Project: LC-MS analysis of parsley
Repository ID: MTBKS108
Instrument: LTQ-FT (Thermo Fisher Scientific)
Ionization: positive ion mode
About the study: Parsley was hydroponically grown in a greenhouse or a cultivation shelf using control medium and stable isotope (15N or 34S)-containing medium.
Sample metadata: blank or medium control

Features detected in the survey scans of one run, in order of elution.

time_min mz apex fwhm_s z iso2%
103.86 592.3692 4.1e3 13 - -
103.90 612.3592 5.8e3 57 - -
103.90 738.6628 5.6e3 13 - -
103.90 516.7280 4.9e3 23 - -
103.93 420.2596 8.1e3 108 - -
103.93 640.5883 6.8e3 44 - -
103.93 644.4735 6.0e3 40 - -
103.93 538.2867 5.6e3 27 - -
103.93 636.3962 5.0e3 40 - -
103.93 520.3487 4.8e3 15 - -
103.93 591.2984 4.3e3 21 - -
103.97 436.2545 9.3e3 179 - -
103.97 442.0011 8.5e3 19 - -
103.97 471.2205 8.1e3 76 - -
103.97 614.5000 7.8e3 152 - -
103.97 460.2911 6.6e3 21 - -
103.97 457.2048 6.0e3 15 - -
103.97 634.3805 5.0e3 27 - -
103.97 334.8513 4.9e3 13 - -
103.97 584.4524 4.4e3 8 - -
104.00 1057.2972 7.4e3 134 - -
104.00 489.2312 7.3e3 17 - -
104.00 600.4474 5.5e3 15 - -
104.00 572.4527 5.3e3 51 - -
104.00 416.2648 5.3e3 17 - -
104.00 381.0362 5.0e3 27 - -
104.00 461.3603 5.0e3 13 - -
104.00 450.2235 4.8e3 15 - -
104.00 698.6294 4.7e3 34 - -
104.04 542.4423 7.1e3 15 - -
104.04 425.2150 6.9e3 85 - -
104.04 404.2647 6.5e3 15 - -
104.04 394.6511 6.5e3 19 - -
104.04 384.3469 5.2e3 38 - -
104.04 414.2337 4.9e3 49 - -
104.04 369.1886 4.8e3 36 - -
104.04 702.5528 4.7e3 23 - -
104.04 315.7191 4.3e3 11 - -
104.07 920.8284 8.6e3 19 - -
104.07 427.2305 8.3e3 72 - -
104.07 632.4383 7.1e3 55 - -
104.07 532.3122 6.2e3 15 - -
104.07 745.5427 6.1e3 57 - -
104.07 329.1569 5.1e3 21 - -
104.07 352.1968 4.9e3 23 - -
104.11 524.3072 9.2e3 174 - -
104.11 397.1833 8.0e3 13 - -
104.11 548.3075 6.4e3 96 - -
104.11 520.9655 5.6e3 36 - -
104.11 710.6305 5.5e3 19 - -
104.11 576.3386 5.0e3 55 - -
104.11 598.5063 4.5e3 17 - -
104.11 564.3016 4.2e3 21 - -
104.14 496.2759 7.8e3 25 - -
104.14 256.2635 7.7e3 9 - -
104.14 425.0107 6.6e3 44 - -
104.14 356.4614 6.6e3 40 - -
104.14 520.0873 6.4e3 55 - -
104.14 408.2594 6.3e3 15 - -
104.14 539.2836 6.2e3 34 - -
104.14 564.2764 6.1e3 59 - -
104.14 394.6533 5.4e3 55 - -
104.18 441.2097 9.6e3 124 - -
104.18 464.2856 9.5e3 19 - -
104.18 559.4506 9.1e3 293 - -
104.18 459.2204 8.8e3 174 - -
104.18 500.4315 8.1e3 76 - -
104.18 650.3757 8.0e3 15 - -
104.18 598.3439 7.6e3 70 - -
104.18 600.4842 6.1e3 63 - -
104.18 470.2601 5.8e3 25 - -
104.18 628.1955 5.6e3 82 - -
104.18 601.2842 5.1e3 21 - -
104.21 482.2955 7.0e3 11 - -
104.21 378.2125 6.7e3 72 - -
104.21 614.3390 5.9e3 59 - -
104.21 297.2901 5.7e3 13 - -
104.21 642.3699 5.7e3 32 - -
104.21 467.2615 5.2e3 30 - -
104.21 744.5636 4.9e3 36 - -
104.21 449.3805 4.9e3 26 - -
104.21 647.4494 4.6e3 21 - -
104.21 1058.2949 4.5e3 23 - -
104.21 474.3063 4.1e3 17 - -
104.21 574.4684 4.1e3 11 - -
104.25 611.6055 7.6e3 146 - -
104.25 526.3229 7.3e3 26 - -
104.25 1118.8776 6.3e3 21 - -
104.25 622.3434 5.9e3 108 - -
104.25 362.2174 5.8e3 19 - -
104.25 495.2569 5.6e3 34 - -
104.25 513.2309 4.6e3 34 - -
104.25 486.4158 4.5e3 49 - -
104.25 446.2389 4.4e3 15 - -
104.25 598.4684 4.3e3 13 - -
104.28 694.4974 7.8e3 60 - -
104.28 672.5264 6.6e3 13 - -
104.28 399.1991 6.6e3 59 - -
104.28 592.3338 6.3e3 21 - -
104.28 1295.3679 5.7e3 68 - -
